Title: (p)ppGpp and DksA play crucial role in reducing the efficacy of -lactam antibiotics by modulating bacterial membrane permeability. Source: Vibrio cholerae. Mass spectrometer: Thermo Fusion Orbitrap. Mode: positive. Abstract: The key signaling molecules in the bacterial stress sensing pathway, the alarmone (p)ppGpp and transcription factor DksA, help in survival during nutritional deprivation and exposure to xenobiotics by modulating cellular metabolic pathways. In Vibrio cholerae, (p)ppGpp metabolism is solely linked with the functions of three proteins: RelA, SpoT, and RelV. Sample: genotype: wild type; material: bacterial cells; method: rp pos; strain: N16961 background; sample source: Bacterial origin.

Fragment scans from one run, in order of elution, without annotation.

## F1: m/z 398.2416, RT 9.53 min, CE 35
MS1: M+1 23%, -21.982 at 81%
Mass | rel. int.
--- | ---
398.2436 | 100

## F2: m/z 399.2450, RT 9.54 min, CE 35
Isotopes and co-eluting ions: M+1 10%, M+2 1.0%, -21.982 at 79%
Mass | rel. int.
--- | ---
398.2433 | 30
399.2466 | 100

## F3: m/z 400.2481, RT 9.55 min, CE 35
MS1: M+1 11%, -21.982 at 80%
Mass | rel. int.
--- | ---
63.9949 | 3
73.0433 | 3
76.0090 | 3
80.9481 | 3
91.8896 | 3
171.0024 | 4
199.8405 | 3
229.2411 | 4
341.2271 | 4
400.2498 | 100

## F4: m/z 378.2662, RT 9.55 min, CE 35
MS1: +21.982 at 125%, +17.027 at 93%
Mass | rel. int.
--- | ---
57.0702 | 14
64.8919 | 7
141.0017 | 7
160.8670 | 8
199.8676 | 7
232.9138 | 9
378.2674 | 100

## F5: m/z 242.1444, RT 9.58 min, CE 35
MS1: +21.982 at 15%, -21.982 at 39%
Mass | rel. int.
--- | ---
80.9483 | 69
95.0861 | 87
121.1015 | 88
124.0641 | 50
157.1942 | 47
179.1441 | 99
242.1457 | 100

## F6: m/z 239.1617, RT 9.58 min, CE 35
Mass | rel. int.
--- | ---
54.9701 | 10
57.0702 | 25
80.9483 | 19
81.0703 | 21
95.0860 | 19
114.0455 | 10
119.0860 | 11
123.0445 | 12
133.1017 | 11
149.9774 | 11
149.9984 | 11
150.0096 | 10
165.0553 | 13
165.1282 | 32
175.1489 | 9
193.1232 | 12
225.0622 | 11
239.1631 | 100

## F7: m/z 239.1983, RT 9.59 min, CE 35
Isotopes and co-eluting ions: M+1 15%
Mass | rel. int.
--- | ---
57.0703 | 7
80.9483 | 7
81.0702 | 7
95.0858 | 8
109.1018 | 6
119.0858 | 11
125.8917 | 6
127.8651 | 6
165.1283 | 14
193.1594 | 9
194.9080 | 7
239.1993 | 100

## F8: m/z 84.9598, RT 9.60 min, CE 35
Mass | rel. int.
--- | ---
50.7119 | 78
50.7133 | 94
52.8066 | 91
54.8515 | 100
63.4388 | 98
69.4556 | 93
70.9320 | 100

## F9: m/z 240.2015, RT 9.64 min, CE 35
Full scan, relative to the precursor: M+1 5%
Mass | rel. int.
--- | ---
79.9168 | 31
80.9483 | 44
84.0050 | 33
240.2029 | 100

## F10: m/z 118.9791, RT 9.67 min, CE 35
Mass | rel. int.
--- | ---
52.0444 | 96
59.0753 | 85
65.0497 | 100
87.0806 | 99
93.1232 | 91
112.8821 | 89

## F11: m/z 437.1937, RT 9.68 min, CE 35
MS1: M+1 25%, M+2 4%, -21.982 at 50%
Mass | rel. int.
--- | ---
303.1215 | 1
437.1959 | 100

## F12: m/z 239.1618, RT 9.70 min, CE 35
Mass | rel. int.
--- | ---
55.0546 | 9
67.0547 | 9
68.9781 | 8
69.0942 | 7
80.9482 | 16
81.0703 | 10
91.0545 | 10
93.0703 | 14
95.0860 | 12
107.0859 | 14
109.1013 | 8
119.0861 | 9
135.1171 | 13
179.1073 | 10
193.1592 | 22
239.1629 | 100

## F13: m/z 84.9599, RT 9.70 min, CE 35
Mass | rel. int.
--- | ---
51.5994 | 92
59.3229 | 92
81.0487 | 100

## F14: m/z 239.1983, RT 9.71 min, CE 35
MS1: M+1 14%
Mass | rel. int.
--- | ---
57.0702 | 6
69.0702 | 5
80.9482 | 7
81.0703 | 8
85.0649 | 5
93.0703 | 9
95.0861 | 10
101.0392 | 5
107.0861 | 5
117.8592 | 5
119.0861 | 9
133.1016 | 8
193.1596 | 10
221.1539 | 4
239.1992 | 100

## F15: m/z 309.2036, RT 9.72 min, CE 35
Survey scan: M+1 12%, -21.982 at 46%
Mass | rel. int.
--- | ---
52.9133 | 3
65.9428 | 4
84.9600 | 11
248.8506 | 5
249.1861 | 9
265.9964 | 4
309.2050 | 100

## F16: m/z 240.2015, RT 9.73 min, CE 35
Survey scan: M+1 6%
Mass | rel. int.
--- | ---
80.9482 | 48
82.9453 | 25
115.9065 | 29
195.2331 | 29
240.2026 | 100

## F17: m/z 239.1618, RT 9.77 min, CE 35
Mass | rel. int.
--- | ---
61.9618 | 5
71.0494 | 6
74.8879 | 6
76.8832 | 5
80.9483 | 8
93.0704 | 8
95.0860 | 7
105.0703 | 10
119.0859 | 8
133.1017 | 5
135.1172 | 7
193.1595 | 8
239.1629 | 100

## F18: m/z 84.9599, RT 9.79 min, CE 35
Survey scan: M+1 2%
Mass | rel. int.
--- | ---
54.0828 | 78
62.0852 | 83
70.0102 | 100
82.0349 | 81

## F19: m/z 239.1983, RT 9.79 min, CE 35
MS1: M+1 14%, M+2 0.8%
Mass | rel. int.
--- | ---
80.9482 | 7
89.0602 | 7
93.0702 | 8
95.0860 | 10
102.0839 | 5
119.0863 | 5
133.1014 | 8
193.1599 | 10
239.1994 | 100

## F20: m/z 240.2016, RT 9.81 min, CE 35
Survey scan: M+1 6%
Mass | rel. int.
--- | ---
57.0703 | 78
64.0017 | 32
71.0859 | 36
80.9483 | 40
81.0703 | 48
82.9449 | 33
86.0954 | 29
146.0882 | 34
156.8899 | 36
235.7572 | 34
240.2020 | 100

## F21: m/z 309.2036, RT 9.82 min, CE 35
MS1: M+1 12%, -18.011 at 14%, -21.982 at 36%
Mass | rel. int.
--- | ---
72.0192 | 4
78.0131 | 4
84.0524 | 5
84.9599 | 5
241.1223 | 4
309.2049 | 100

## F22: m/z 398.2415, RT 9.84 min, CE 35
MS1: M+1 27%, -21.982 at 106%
Mass | rel. int.
--- | ---
57.0887 | 3
64.9127 | 3
79.0695 | 2
80.9481 | 4
249.0642 | 3
365.2765 | 3
388.3286 | 3
388.7912 | 3
398.2433 | 100

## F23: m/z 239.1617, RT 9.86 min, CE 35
Mass | rel. int.
--- | ---
57.0702 | 13
69.0703 | 11
80.9483 | 12
81.0703 | 15
81.9676 | 8
92.0970 | 9
95.0860 | 16
119.0862 | 13
123.0809 | 11
135.1173 | 9
137.0964 | 13
159.1981 | 10
188.2164 | 9
193.1594 | 11
239.1630 | 100

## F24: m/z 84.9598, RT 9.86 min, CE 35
Mass | rel. int.
--- | ---
51.8839 | 80
52.6341 | 81
54.2992 | 84
57.1976 | 78
69.2869 | 93
70.7824 | 100

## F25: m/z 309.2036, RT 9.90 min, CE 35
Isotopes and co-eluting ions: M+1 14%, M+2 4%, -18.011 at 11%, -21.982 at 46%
Mass | rel. int.
--- | ---
57.0702 | 4
57.9373 | 4
80.9482 | 7
84.0518 | 4
84.9601 | 5
124.9675 | 4
155.9143 | 5
184.0583 | 4
209.0745 | 5
221.1193 | 6
309.2049 | 100

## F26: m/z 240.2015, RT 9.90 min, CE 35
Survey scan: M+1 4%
Mass | rel. int.
--- | ---
52.0388 | 30
57.0701 | 89
58.0651 | 31
80.9482 | 69
86.9307 | 31
95.0859 | 31
137.0968 | 70
138.0999 | 95
194.1623 | 45
240.2022 | 100

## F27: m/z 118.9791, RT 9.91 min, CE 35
Mass | rel. int.
--- | ---
58.9831 | 61
72.0446 | 100
72.0812 | 80
109.9389 | 61

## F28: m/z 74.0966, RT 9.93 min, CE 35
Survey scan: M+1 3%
Mass | rel. int.
--- | ---
54.5587 | 3
55.0546 | 3
57.7560 | 2
62.6384 | 3
66.4051 | 3
67.6189 | 2
74.0969 | 100

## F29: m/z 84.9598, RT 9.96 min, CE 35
Mass | rel. int.
--- | ---
50.4982 | 94
52.5617 | 76
67.7821 | 100
73.4608 | 99
78.4009 | 93

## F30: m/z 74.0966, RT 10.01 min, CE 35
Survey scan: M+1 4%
Mass | rel. int.
--- | ---
50.5777 | 3
52.5644 | 2
56.5964 | 2
60.2328 | 2
69.8262 | 3
74.0970 | 100

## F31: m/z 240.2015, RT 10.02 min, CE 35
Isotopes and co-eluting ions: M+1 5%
Mass | rel. int.
--- | ---
82.9308 | 28
84.9602 | 30
112.0981 | 30
164.1667 | 27
240.2026 | 100

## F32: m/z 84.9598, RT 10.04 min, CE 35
Mass | rel. int.
--- | ---
53.9923 | 88
62.1579 | 87
64.6660 | 100
82.5795 | 87

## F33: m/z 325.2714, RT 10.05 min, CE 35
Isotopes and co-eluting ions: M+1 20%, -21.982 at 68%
Mass | rel. int.
--- | ---
74.9044 | 14
80.9483 | 23
115.0087 | 15
120.9603 | 14
149.1245 | 13
221.8419 | 11
267.2721 | 12
279.1453 | 14
291.2333 | 14
325.2733 | 100

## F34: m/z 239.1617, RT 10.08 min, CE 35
Mass | rel. int.
--- | ---
55.9453 | 7
57.0702 | 10
67.0544 | 8
69.0702 | 8
80.9484 | 9
84.9603 | 10
91.0544 | 9
95.0858 | 10
109.1014 | 8
119.0863 | 13
125.0964 | 12
132.9042 | 7
172.9245 | 9
239.1630 | 100

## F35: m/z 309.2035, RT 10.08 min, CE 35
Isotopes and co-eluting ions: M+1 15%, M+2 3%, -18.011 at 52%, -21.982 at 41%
Mass | rel. int.
--- | ---
84.9601 | 8
106.0056 | 4
149.9743 | 5
149.9961 | 4
150.0067 | 4
280.7049 | 4
309.2050 | 100

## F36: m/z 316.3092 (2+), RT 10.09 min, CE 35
Mass | rel. int.
--- | ---
58.0656 | 73
59.0689 | 2
84.0813 | 2
100.1127 | 2
140.1441 | 31
141.1473 | 2
142.1597 | 2
295.2864 | 2
316.3105 | 31
321.2777 | 3
377.3406 | 4
394.3674 | 4
433.4035 | 5
436.4143 | 5
450.4299 | 8
451.4329 | 2
492.4771 | 100
493.4803 | 31

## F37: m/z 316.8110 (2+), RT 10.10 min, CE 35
Mass | rel. int.
--- | ---
58.0656 | 74
59.0689 | 3
100.1127 | 3
140.1441 | 32
141.1474 | 3
145.0353 | 3
176.9854 | 2
316.8122 | 13
321.2776 | 3
377.3403 | 4
394.3672 | 4
433.4035 | 4
436.4139 | 6
450.4304 | 9
451.4339 | 2
492.4773 | 100
493.4805 | 36
494.4829 | 5

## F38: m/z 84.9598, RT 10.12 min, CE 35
Mass | rel. int.
--- | ---
51.0497 | 80
54.1038 | 100
54.7060 | 94
55.7296 | 88
57.0507 | 94
80.6025 | 82
81.3375 | 87

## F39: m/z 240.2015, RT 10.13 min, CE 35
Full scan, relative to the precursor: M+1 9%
Mass | rel. int.
--- | ---
54.8759 | 26
58.5370 | 28
74.7769 | 25
79.1258 | 26
95.2799 | 27
96.6156 | 25
100.2481 | 37
127.8211 | 28
134.6169 | 30
148.4111 | 31
240.2022 | 100

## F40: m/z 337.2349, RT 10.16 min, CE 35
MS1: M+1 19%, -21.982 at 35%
Mass | rel. int.
--- | ---
67.0545 | 8
69.0702 | 5
127.0619 | 5
250.0834 | 6
308.9020 | 12
326.0349 | 5
337.2364 | 100

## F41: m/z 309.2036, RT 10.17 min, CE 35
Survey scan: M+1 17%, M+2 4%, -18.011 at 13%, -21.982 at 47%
Mass | rel. int.
--- | ---
84.9602 | 5
100.0298 | 7
109.1013 | 5
122.9833 | 5
178.8570 | 5
191.1592 | 5
221.1532 | 5
243.1909 | 5
270.7629 | 5
291.1978 | 6
309.2045 | 100

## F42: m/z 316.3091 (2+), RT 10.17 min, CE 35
Mass | rel. int.
--- | ---
58.0655 | 68
81.0702 | 2
84.0811 | 2
140.1441 | 29
141.1472 | 2
142.1594 | 2
295.2865 | 2
316.3102 | 21
321.2769 | 3
338.3041 | 2
377.3409 | 3
394.3670 | 3
433.4031 | 4
436.4144 | 6
450.4307 | 7
451.4336 | 2
492.4771 | 100
493.4803 | 26

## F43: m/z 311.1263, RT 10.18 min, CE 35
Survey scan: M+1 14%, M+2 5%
Mass | rel. int.
--- | ---
50.0532 | 1
52.0761 | 1
59.0641 | 1
69.0701 | 2
83.0860 | 1
99.9530 | 1
106.9900 | 1
124.0100 | 1
142.9392 | 73
161.0965 | 1
224.8656 | 1
248.1735 | 1
311.1277 | 100

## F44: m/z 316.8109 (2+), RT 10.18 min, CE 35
Mass | rel. int.
--- | ---
58.0656 | 84
81.0702 | 4
83.0858 | 4
140.1441 | 32
145.0353 | 12
163.0455 | 5
176.9854 | 8
231.1388 | 4
285.1925 | 10
316.8123 | 14
377.3401 | 5
394.3669 | 4
433.4041 | 4
436.4153 | 5
450.4302 | 9
492.4773 | 100
493.4806 | 34
494.4834 | 6

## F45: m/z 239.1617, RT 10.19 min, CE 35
Mass | rel. int.
--- | ---
55.0546 | 9
57.0702 | 12
69.0700 | 10
81.0704 | 13
91.0546 | 21
94.8744 | 8
105.0702 | 9
109.1015 | 13
152.9526 | 8
161.9384 | 9
168.8502 | 8
234.2030 | 10
239.1630 | 100

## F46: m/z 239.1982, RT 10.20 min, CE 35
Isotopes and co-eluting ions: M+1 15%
Mass | rel. int.
--- | ---
62.0006 | 6
63.9786 | 6
95.0859 | 12
100.8874 | 7
119.0858 | 13
122.0972 | 6
148.1072 | 6
158.0159 | 7
188.9824 | 8
198.0655 | 7
239.1993 | 100

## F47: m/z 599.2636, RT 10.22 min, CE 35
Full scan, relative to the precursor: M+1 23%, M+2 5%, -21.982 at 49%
Mass | rel. int.
--- | ---
87.0444 | 1
106.8965 | 1
136.1203 | 1
142.9393 | 32
164.9207 | 2
262.0202 | 1
286.9722 | 2
291.7358 | 2
304.9829 | 2
311.1278 | 100
344.8929 | 1
406.7778 | 1
431.0767 | 2
448.1185 | 1
452.8934 | 1
493.7510 | 1
548.7225 | 2
599.2667 | 50

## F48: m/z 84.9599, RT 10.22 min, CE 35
Mass | rel. int.
--- | ---
51.4109 | 79
52.7402 | 100
58.8584 | 74
59.7671 | 66
60.5048 | 65
67.2048 | 65
72.5273 | 70
74.2361 | 71
78.9067 | 67
83.0440 | 73

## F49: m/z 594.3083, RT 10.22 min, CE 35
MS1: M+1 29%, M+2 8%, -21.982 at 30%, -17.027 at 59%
Mass | rel. int.
--- | ---
57.0243 | 1
118.0925 | 1
142.9392 | 18
212.7503 | 1
218.1461 | 1
242.0001 | 1
273.3381 | 1
279.7151 | 1
311.1278 | 100
535.1475 | 1

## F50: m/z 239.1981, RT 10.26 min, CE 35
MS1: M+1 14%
Mass | rel. int.
--- | ---
81.0702 | 7
95.0857 | 6
107.0860 | 6
109.1016 | 5
129.9546 | 5
146.1523 | 6
165.1705 | 6
239.1993 | 100

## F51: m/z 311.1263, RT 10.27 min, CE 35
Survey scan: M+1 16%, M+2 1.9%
Mass | rel. int.
--- | ---
56.0062 | 2
69.0701 | 4
81.0702 | 4
98.9846 | 2
105.0158 | 3
105.0205 | 2
135.0449 | 5
142.9392 | 72
153.0337 | 3
161.0970 | 4
179.1182 | 3
187.8818 | 3
224.7687 | 3
232.2518 | 2
235.8415 | 3
239.8596 | 3
247.8858 | 3
311.1278 | 100

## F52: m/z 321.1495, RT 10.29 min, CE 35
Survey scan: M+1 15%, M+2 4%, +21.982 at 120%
Mass | rel. int.
--- | ---
65.9656 | 78
76.8728 | 100
79.1119 | 75
81.0702 | 74
94.1240 | 73
132.1257 | 75
158.1815 | 81
176.0708 | 74
213.7511 | 87
215.9693 | 91

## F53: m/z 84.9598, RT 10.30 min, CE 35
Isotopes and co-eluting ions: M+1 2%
Mass | rel. int.
--- | ---
53.1194 | 87
57.4868 | 88
57.6751 | 83
72.4685 | 100
72.9178 | 92

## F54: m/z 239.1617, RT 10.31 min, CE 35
Mass | rel. int.
--- | ---
57.0701 | 12
81.0702 | 13
83.0691 | 8
95.0861 | 12
109.1014 | 11
177.7877 | 9
239.1629 | 100

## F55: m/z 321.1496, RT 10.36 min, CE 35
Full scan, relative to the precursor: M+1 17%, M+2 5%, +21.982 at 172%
Mass | rel. int.
--- | ---
65.9619 | 67
85.1015 | 80
122.9291 | 73
149.0242 | 100
159.1919 | 86
162.1861 | 78

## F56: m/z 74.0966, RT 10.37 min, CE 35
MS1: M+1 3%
Mass | rel. int.
--- | ---
55.0546 | 2
74.0969 | 100

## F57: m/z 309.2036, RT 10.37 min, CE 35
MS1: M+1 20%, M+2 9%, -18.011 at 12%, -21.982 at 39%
Mass | rel. int.
--- | ---
57.0703 | 6
84.9603 | 4
95.0862 | 4
111.1175 | 4
162.1047 | 4
255.3099 | 4
266.2862 | 5
309.2048 | 100

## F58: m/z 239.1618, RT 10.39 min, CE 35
Mass | rel. int.
--- | ---
55.0546 | 13
67.0545 | 16
69.0701 | 11
81.0704 | 13
95.0859 | 15
109.1016 | 17
172.1437 | 12
239.1628 | 100

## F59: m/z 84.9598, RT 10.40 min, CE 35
Mass | rel. int.
--- | ---
50.4932 | 67
50.6338 | 77
51.4798 | 78
52.4575 | 74
53.0509 | 67
54.8481 | 83
70.6309 | 75
70.6930 | 100
82.1683 | 71

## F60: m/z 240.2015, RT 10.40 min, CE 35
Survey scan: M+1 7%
Mass | rel. int.
--- | ---
74.9715 | 30
77.1130 | 31
132.1727 | 37
138.0070 | 32
225.2235 | 34
240.2025 | 100

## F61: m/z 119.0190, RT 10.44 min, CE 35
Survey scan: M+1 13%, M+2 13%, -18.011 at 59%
Mass | rel. int.
--- | ---
56.9425 | 67
59.0495 | 100
72.0813 | 71
90.8665 | 72

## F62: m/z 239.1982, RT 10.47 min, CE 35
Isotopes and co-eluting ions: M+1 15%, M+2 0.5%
Mass | rel. int.
--- | ---
95.0860 | 11
109.1018 | 6
145.8532 | 5
239.1993 | 100

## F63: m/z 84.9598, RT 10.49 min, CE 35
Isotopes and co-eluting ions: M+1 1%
Mass | rel. int.
--- | ---
56.5500 | 79
58.4306 | 76
60.1196 | 100
61.5576 | 78
62.5053 | 78

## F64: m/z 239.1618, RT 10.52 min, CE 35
Mass | rel. int.
--- | ---
50.9102 | 9
52.8955 | 10
57.9235 | 10
62.9024 | 10
81.0702 | 21
95.0858 | 21
223.1314 | 10
239.1630 | 100

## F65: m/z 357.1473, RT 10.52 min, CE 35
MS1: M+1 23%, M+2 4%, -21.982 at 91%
Mass | rel. int.
--- | ---
111.0444 | 2
230.1902 | 1
357.1488 | 100

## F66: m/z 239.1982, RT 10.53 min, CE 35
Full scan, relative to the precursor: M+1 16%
Mass | rel. int.
--- | ---
60.9522 | 6
78.8978 | 6
81.0702 | 8
90.0774 | 6
114.1080 | 6
120.8618 | 6
122.1189 | 6
129.0332 | 7
169.1013 | 6
210.8510 | 6
239.1992 | 100

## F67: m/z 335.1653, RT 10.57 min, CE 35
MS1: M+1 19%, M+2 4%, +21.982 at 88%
Mass | rel. int.
--- | ---
55.9434 | 43
57.0703 | 50
59.0496 | 48
71.0861 | 49
89.0602 | 82
170.9997 | 51
217.1064 | 42
335.1646 | 100

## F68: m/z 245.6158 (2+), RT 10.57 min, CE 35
Mass | rel. int.
--- | ---
70.8681 | 12
136.9319 | 85
154.9425 | 79
161.0969 | 15
171.0147 | 23
172.9531 | 36
201.0254 | 40
203.1438 | 14
210.9690 | 49
228.9787 | 17
231.0365 | 25
339.1192 | 12
429.1746 | 39
430.1781 | 15
443.8653 | 12
447.1834 | 100
448.1869 | 21
479.7222 | 13

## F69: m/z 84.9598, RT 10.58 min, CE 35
Mass | rel. int.
--- | ---
58.6960 | 90
60.8331 | 96
75.8594 | 100
77.0191 | 93

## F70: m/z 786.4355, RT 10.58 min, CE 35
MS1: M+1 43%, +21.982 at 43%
Mass | rel. int.
--- | ---
69.0703 | 3
83.0857 | 3
95.0858 | 4
97.1016 | 2
120.9667 | 24
121.1016 | 2
134.1189 | 2
149.9789 | 3
164.0092 | 23
184.0740 | 5
195.0033 | 2
311.2599 | 33
333.2421 | 4
431.2195 | 34
474.2615 | 100
601.5103 | 2
773.5027 | 4
773.7454 | 3

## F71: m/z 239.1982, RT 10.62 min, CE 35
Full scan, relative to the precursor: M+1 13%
Mass | rel. int.
--- | ---
57.0702 | 7
61.0639 | 5
67.0546 | 10
69.0704 | 5
81.0703 | 10
81.9413 | 6
95.0859 | 10
109.1015 | 8
111.0804 | 6
113.0599 | 12
113.9964 | 5
133.0650 | 5
172.9419 | 6
177.8137 | 8
239.1993 | 100

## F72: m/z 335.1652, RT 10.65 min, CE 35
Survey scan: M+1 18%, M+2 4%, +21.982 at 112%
Mass | rel. int.
--- | ---
58.0711 | 45
67.0547 | 47
104.0189 | 46
108.1236 | 37
109.1017 | 39
189.1285 | 74
241.8836 | 41
305.0468 | 47
335.1646 | 100

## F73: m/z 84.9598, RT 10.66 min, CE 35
Mass | rel. int.
--- | ---
64.6100 | 100
64.6870 | 83
72.0816 | 94
80.8153 | 86

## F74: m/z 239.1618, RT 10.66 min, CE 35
Mass | rel. int.
--- | ---
57.0703 | 10
67.0545 | 10
95.0860 | 9
109.1016 | 9
133.1022 | 10
203.9338 | 9
239.1631 | 100
